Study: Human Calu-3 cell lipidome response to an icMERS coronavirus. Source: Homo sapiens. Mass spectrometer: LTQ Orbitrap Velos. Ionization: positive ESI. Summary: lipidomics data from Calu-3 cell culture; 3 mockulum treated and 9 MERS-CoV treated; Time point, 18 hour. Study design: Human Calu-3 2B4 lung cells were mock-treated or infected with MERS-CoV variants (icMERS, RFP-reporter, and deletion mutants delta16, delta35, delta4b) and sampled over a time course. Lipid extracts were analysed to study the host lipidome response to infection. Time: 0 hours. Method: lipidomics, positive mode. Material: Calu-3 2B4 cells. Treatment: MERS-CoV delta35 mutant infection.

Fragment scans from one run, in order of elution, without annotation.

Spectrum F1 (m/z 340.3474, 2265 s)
199.2144 3
256.2725 5
304.2845 3
305.2982 42
322.3629 8
323.3598 100

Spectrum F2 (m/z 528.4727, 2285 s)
145.1804 14
177.1415 12
207.0264 12
224.9534 12
244.8679 8
306.8199 19
311.2422 9
328.2832 32
353.2850 8
355.3297 7
377.3229 11
383.3736 12
400.4734 12
401.9260 10
423.2526 15
440.5162 7
443.3405 29
444.0745 18
445.4168 14
451.7196 23
465.8894 28
467.2751 11
468.2332 24
469.1929 7
470.4717 38
471.3342 7
473.4145 11
484.1904 10
485.6771 11
486.3633 13
493.5811 9
496.3702 9
510.4211 95
511.3458 100
512.2160 21
519.9561 22

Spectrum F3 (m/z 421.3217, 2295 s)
70.9985 11
85.0808 15
112.9326 12
122.9830 5
127.0081 48
128.0889 29
129.0412 5
136.9459 5
141.0131 13
239.1193 7
263.1418 12
267.2538 5
275.1286 18
276.0502 54
277.1561 86
281.1548 7
290.1931 8
291.2749 8
294.2347 17
295.1747 22
295.8370 5
299.9201 5
307.3618 9
309.0981 7
321.0272 9
336.1049 6
337.0987 9
355.4022 10
361.3882 6
363.2348 10
376.3025 51
377.2922 8
379.2472 6
403.3391 100
404.2490 14
405.2477 5

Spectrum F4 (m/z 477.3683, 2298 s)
171.1312 6
189.1375 7
193.1657 13
203.1720 8
222.1646 7
241.0231 11
247.2108 8
250.2261 7
280.2597 9
284.9119 10
300.3673 8
321.3087 19
328.1948 6
349.2434 21
350.1499 8
353.3789 6
372.3551 10
375.4042 7
393.1992 20
401.1714 8
402.4168 10
417.2672 55
418.2722 18
419.2714 41
421.1465 12
433.1180 18
434.3083 9
435.2671 12
436.4116 15
442.4214 9
447.3673 8
449.0782 8
460.4199 100
461.3861 31
468.4296 12
469.5005 23

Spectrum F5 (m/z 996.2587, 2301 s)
340.0416 10
594.2184 3
621.6982 7
622.3114 100
640.3657 45
856.8568 4
978.0152 5
979.4673 12

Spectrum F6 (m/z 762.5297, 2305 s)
184.0400 100
184.9531 9
186.0287 4
283.0815 6
339.2656 3
505.0411 3
522.6756 3
524.4324 5
532.6636 3
577.6258 54
678.6272 3
744.8598 5
745.7521 8

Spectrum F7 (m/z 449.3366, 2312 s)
123.0449 11
137.0654 12
141.1475 5
195.0825 3
210.9872 4
213.1291 4
217.0919 3
219.1725 5
239.1851 7
249.2948 3
253.0503 3
306.2551 4
311.3307 3
329.2532 4
351.2046 4
364.0404 3
364.9649 7
375.3767 9
387.3897 5
390.2784 6
391.2256 11
403.2711 5
405.0741 3
413.4050 18
417.2957 5
418.9176 7
421.4166 8
431.3830 100
432.3745 32
433.1978 4
433.9940 6

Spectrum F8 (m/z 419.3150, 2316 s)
71.0775 8
85.0411 20
113.0467 9
127.0429 70
141.0332 10
148.9984 8
261.1389 16
275.1155 100
279.1341 3
289.2191 11
293.1807 29
401.4184 3

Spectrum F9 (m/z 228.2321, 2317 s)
73.9143 3
88.0846 5
99.0985 5
101.0320 10
111.1206 8
112.0969 3
127.9737 15
128.9263 6
141.0568 4
143.9597 7
167.9133 7
169.0939 12
170.1132 12
175.1635 6
185.1794 8
186.1494 24
193.1256 12
196.1385 4
200.0267 7
210.2557 61
211.1301 100

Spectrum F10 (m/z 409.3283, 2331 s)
111.0414 2
120.9665 2
123.0499 2
151.0716 4
157.0347 2
163.1401 1
171.1758 1
177.0823 1
179.1342 2
225.1762 2
235.1142 2
266.1426 4
267.3293 2
278.9503 1
324.0440 1
325.0632 2
335.3232 2
337.2841 1
343.3803 3
346.3635 1
349.3514 3
351.2303 2
363.4414 1
365.0941 1
366.0121 2
373.4139 11
374.3826 2
377.3110 2
391.2833 40
392.4253 6
400.3724 1
409.3266 100

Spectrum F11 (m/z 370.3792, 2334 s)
116.9677 10
128.9534 11
168.1464 3
195.0357 100
244.9575 4
268.9483 4
310.9991 5
329.0048 10
332.0963 3
352.3571 46
356.4084 3

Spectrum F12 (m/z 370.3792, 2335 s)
195.0358 3
281.2087 3
296.2769 3
297.3158 4
309.2306 3
310.3250 5
329.0823 9
352.3549 100
353.3680 14
355.1552 100

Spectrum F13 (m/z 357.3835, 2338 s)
113.0938 18
114.9752 23
124.0789 26
127.0404 19
128.9517 16
150.0138 12
163.0304 19
168.1823 22
187.1776 15
188.1959 14
203.1116 18
206.2206 26
210.2048 20
222.1742 12
229.0225 16
243.1373 19
245.2049 16
254.2933 38
259.2609 12
265.2668 32
269.0483 63
273.0468 22
283.3542 55
287.1699 50
293.3663 21
305.2209 14
307.7733 21
309.2878 18
311.2149 15
316.3544 15
322.2833 20
325.2343 16
328.3568 29
329.2401 12
339.2870 100
341.2967 67

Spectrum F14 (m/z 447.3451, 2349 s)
99.1198 18
141.0734 58
149.0071 9
151.0461 5
177.1746 5
276.1493 6
289.0341 100
293.2528 6
299.3716 6
303.2638 5
305.1270 12
307.2420 37
323.2389 5
345.0534 5
356.2851 3
362.2883 5
363.2215 11
365.2501 3
367.4377 4
371.3610 3
385.1973 8
387.0905 4
389.0287 4
389.7842 5
391.4725 5
401.2371 7
403.4144 7
404.2123 6
406.2472 4
411.3549 4
412.2773 7
416.4632 4
429.2802 71
430.3159 24
431.0907 62
432.1183 17

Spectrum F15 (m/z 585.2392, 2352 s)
211.1456 22
340.1091 16
566.6830 5
568.1595 100

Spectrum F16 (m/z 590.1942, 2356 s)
222.8330 4
278.1796 6
292.2072 4
304.0892 4
328.0041 4
358.2318 4
391.2930 3
395.4285 6
409.3265 4
416.1719 3
452.4540 5
453.2485 3
460.3535 4
467.5733 4
502.3970 8
503.2886 6
504.6122 7
505.3477 7
506.0215 5
516.5814 4
528.5646 5
529.6949 9
530.4146 8
532.3881 9
544.6940 4
545.9333 4
546.5873 5
547.7995 5
548.6100 6
551.3495 3
554.1025 3
555.5317 6
571.4867 29
572.4582 53
573.4252 100
582.3065 4

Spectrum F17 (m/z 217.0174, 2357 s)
83.0934 4
111.0574 7
129.0770 13
130.1042 6
155.0964 60
157.0523 68
159.1780 5
173.0137 100
189.1877 5
199.0893 96

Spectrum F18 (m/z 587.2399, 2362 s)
211.1361 17
212.1593 5
339.9987 5
341.0744 5
342.0192 13
527.4307 4
530.1432 4
543.4853 4
568.4615 5
569.5975 43
570.2413 100

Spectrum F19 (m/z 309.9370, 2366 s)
94.9489 23
125.0949 11
128.9089 10
142.1873 10
156.1055 7
157.0667 12
165.0178 20
183.1627 9
189.1814 11
197.1615 8
198.2331 46
200.1104 8
205.2640 23
212.2091 14
221.0003 21
222.2546 28
224.9154 13
226.2477 34
231.0210 17
238.0387 13
239.2686 19
240.2997 26
250.1365 18
251.2238 18
252.0521 30
254.2414 8
263.1767 8
265.0526 6
266.1782 7
267.1612 7
268.3182 23
275.2695 51
291.3149 57
292.3280 100
293.3468 75
298.3053 9

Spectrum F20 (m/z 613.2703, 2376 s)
137.0234 15
195.0383 9
220.9987 11
222.1076 13
231.0997 9
287.2564 16
327.3242 21
355.1525 15
356.0287 54
357.1316 52
358.1940 22
359.1129 10
382.4357 11
399.2772 8
411.8266 14
419.4167 15
427.1708 8
482.1584 12
483.6525 8
493.2768 10
499.3446 19
512.3834 9
516.2740 10
525.0593 11
531.5162 8
552.8174 16
555.5387 12
569.3525 26
571.5170 10
578.5176 12
580.3513 9
587.9079 13
595.4349 100
596.4434 28
605.5657 12
606.1708 12

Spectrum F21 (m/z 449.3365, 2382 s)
111.0638 4
137.0373 3
150.9923 6
155.1041 3
166.1468 3
179.0880 3
195.2456 5
239.2945 3
254.1572 5
267.2155 7
279.1734 3
291.2977 4
295.3233 6
305.2524 5
319.1524 4
331.3597 4
335.6674 6
365.1363 6
373.1725 4
374.4496 4
386.7104 12
389.2845 14
390.2534 5
391.2892 10
393.2896 15
404.4164 6
405.2078 6
406.2892 15
407.4187 9
413.4468 11
421.7509 8
431.4298 100
432.4540 13
433.3058 10
440.8791 4

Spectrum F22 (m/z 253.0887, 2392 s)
59.0867 12
109.1363 4
112.9923 3
119.8522 3
123.0204 6
128.9024 7
133.0811 7
139.0715 6
143.0173 4
147.1620 4
150.9771 10
155.1289 8
156.0378 4
167.0522 5
168.0982 4
169.0045 16
171.0775 3
175.0248 3
176.9985 11
178.1437 6
179.0707 6
193.0189 43
194.9770 27
196.1046 12
197.1349 13
207.1375 15
209.2535 4
211.1066 69
216.0592 5
217.1032 14
225.1333 4
235.1934 100
236.1949 9

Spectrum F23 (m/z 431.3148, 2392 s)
98.9839 100
121.0767 5
125.1322 15
128.9532 10
149.0232 50
155.1377 5
163.0444 5
164.9205 8
166.0727 4
181.2221 4
208.9528 40
210.9506 17
215.2534 5
312.2973 9
320.9206 6
337.8865 5
342.0186 6
343.0122 11
372.9598 8

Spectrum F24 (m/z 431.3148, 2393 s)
85.1149 10
99.0267 9
109.0897 6
125.0212 82
127.1135 6
137.1162 5
139.1276 6
141.1091 24
148.9729 13
208.8972 12
210.9562 5
247.2443 5
273.1333 23
275.0963 6
289.1313 42
291.2711 12
293.1357 4
307.2505 76
311.2867 11
312.1711 6
319.0307 38
320.9906 100
321.9928 7
335.1899 4
341.1353 10
343.1548 26
344.0635 8
346.9883 8
371.2302 12
373.1594 10
376.4105 5
395.4542 6
403.9343 4
413.4525 55
414.4333 17
415.3444 6

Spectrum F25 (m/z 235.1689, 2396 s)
97.1138 6
113.0590 13
119.0374 3
123.1090 10
128.9344 7
136.9822 3
138.1009 6
147.0467 7
151.0901 11
159.1709 3
175.0610 7
176.0666 9
177.1725 7
179.0924 47
189.2125 14
191.1042 10
192.0949 9
192.9643 100
207.0595 6
217.1819 73
218.2410 9

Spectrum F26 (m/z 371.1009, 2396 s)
116.9679 11
128.9529 5
129.0536 3
195.0356 100
266.9989 11
268.9503 5
285.0097 18
300.3267 3
310.9959 7
329.0062 9
353.0433 4
355.0690 36

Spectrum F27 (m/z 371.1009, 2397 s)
147.0000 4
241.1297 4
259.1692 7
329.0044 9
353.2586 8
355.0328 100

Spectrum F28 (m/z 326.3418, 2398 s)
113.0109 5
125.0082 4
128.9500 9
132.9756 5
140.0956 7
151.1344 5
155.0521 5
170.1612 4
174.9455 9
180.1550 6
184.0756 4
200.1851 7
215.8942 8
228.2010 4
239.2213 7
240.9575 7
245.1049 8
250.0946 7
250.9914 100
252.1865 7
257.2564 4
265.0919 7
266.1015 24
267.0390 31
268.1382 8
269.1928 9
280.2890 5
284.9979 7
290.3050 9
298.3309 15
299.1984 7
308.2311 70
309.2034 23
310.3764 6

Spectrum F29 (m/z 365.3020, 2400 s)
97.1158 4
109.1099 5
111.0407 7
113.0974 4
128.0143 5
137.0703 8
138.0057 4
153.0162 6
175.1385 5
179.2272 5
201.0225 8
205.0566 4
207.1526 16
215.2555 3
220.1849 5
221.2136 4
223.2197 3
224.8212 3
233.1701 4
237.2265 3
239.1874 6
255.2297 4
267.1784 10
277.1866 4
279.2653 7
283.0944 5
305.1721 11
307.1703 6
309.3806 8
323.3063 16
324.3003 5
334.8458 6
347.3578 100
348.3268 48

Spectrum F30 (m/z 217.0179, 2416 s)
111.0106 10
114.0786 4
115.0535 4
119.1177 3
129.9427 14
133.1174 7
155.0462 50
157.1765 71
157.9831 5
173.1064 73
175.1579 19
176.0293 8
186.0876 9
189.1867 5
199.0988 100

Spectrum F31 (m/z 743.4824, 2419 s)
285.2436 5
311.3707 6
313.2192 9
361.1765 4
405.1848 60
431.2336 100
433.2025 71
459.2828 83
602.6345 4
659.1516 6
684.5994 6
725.4949 30

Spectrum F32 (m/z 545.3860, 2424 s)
162.9242 7
165.0252 4
184.0095 3
263.2381 3
277.2356 5
283.1465 4
354.9781 11
363.3539 5
376.2586 4
383.3363 4
397.3168 7
413.4994 4
417.4127 8
433.4969 8
457.4069 17
460.1340 13
461.1756 4
463.4170 3
464.3471 5
469.5465 4
482.4924 5
483.4234 4
485.5902 5
486.3822 12
488.2827 9
489.4466 11
500.5050 35
501.1760 7
502.3812 6
508.8584 5
509.7274 13
510.4033 8
511.6652 7
515.2934 8
527.3257 100
528.3910 43

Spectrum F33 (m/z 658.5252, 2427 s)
138.0238 4
363.3989 4
475.4249 45
546.4133 100
547.3719 5
630.5406 8
641.6011 6

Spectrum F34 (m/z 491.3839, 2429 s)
151.0076 5
164.9176 5
177.1708 5
179.0656 3
220.0537 3
227.1985 4
270.2678 14
291.0923 6
318.9976 4
325.3188 7
333.3712 7
335.3601 4
363.3783 6
367.4012 3
371.1480 6
376.4075 4
379.8530 4
404.2542 5
406.0970 4
407.0181 5
417.4164 7
419.3773 3
431.2700 33
432.1119 4
435.4801 4
437.2563 5
447.8946 4
455.5254 9
473.5039 100
474.4991 19
483.1394 18

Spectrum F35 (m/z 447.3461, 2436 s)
85.0344 14
139.0897 3
141.0645 68
148.1756 3
149.0189 4
179.1062 3
195.1924 6
261.2110 5
277.2705 4
285.1672 4
286.8405 4
289.2072 100
295.2991 3
296.1542 3
307.1335 35
309.1776 7
317.2794 4
335.1971 4
341.0655 4
370.7845 4
373.3440 4
374.1855 5
379.4195 5
387.3157 7
391.4214 5
402.7315 9
404.0654 10
411.3093 5
429.4066 58
430.3259 24
431.1845 44
444.3539 4

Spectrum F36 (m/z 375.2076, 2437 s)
115.0702 1
128.9528 3
195.1613 1
237.1305 1
256.2937 2
263.0827 6
264.8691 2
292.6970 2
302.1325 2
319.1449 40
320.1468 3
375.2075 100

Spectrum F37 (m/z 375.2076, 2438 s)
123.0866 4
164.9958 3
177.2173 5
207.1401 4
219.2406 4
235.2187 5
263.2643 6
319.1338 100
330.9684 3
333.0800 3
339.3864 6
357.3827 25
358.1320 8
359.1119 11
373.2483 4

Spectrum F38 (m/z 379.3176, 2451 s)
109.1461 10
110.9685 8
137.1295 9
139.1413 3
151.1515 8
193.1418 6
217.2016 3
225.1271 4
239.2389 9
241.2795 3
267.2767 5
268.2480 4
295.2716 10
307.2565 5
317.3550 3
319.3362 18
320.1954 4
335.0424 3
337.4075 6
338.1683 3
361.3452 100
362.3517 20

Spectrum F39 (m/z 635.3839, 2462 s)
345.1264 5
401.1870 51
429.2151 7
457.2495 100
513.3101 6
523.2600 22
579.3225 54
635.3850 32

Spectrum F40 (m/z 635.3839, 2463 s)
457.2861 25
513.3350 11
523.3436 6
579.3600 100
617.5576 3
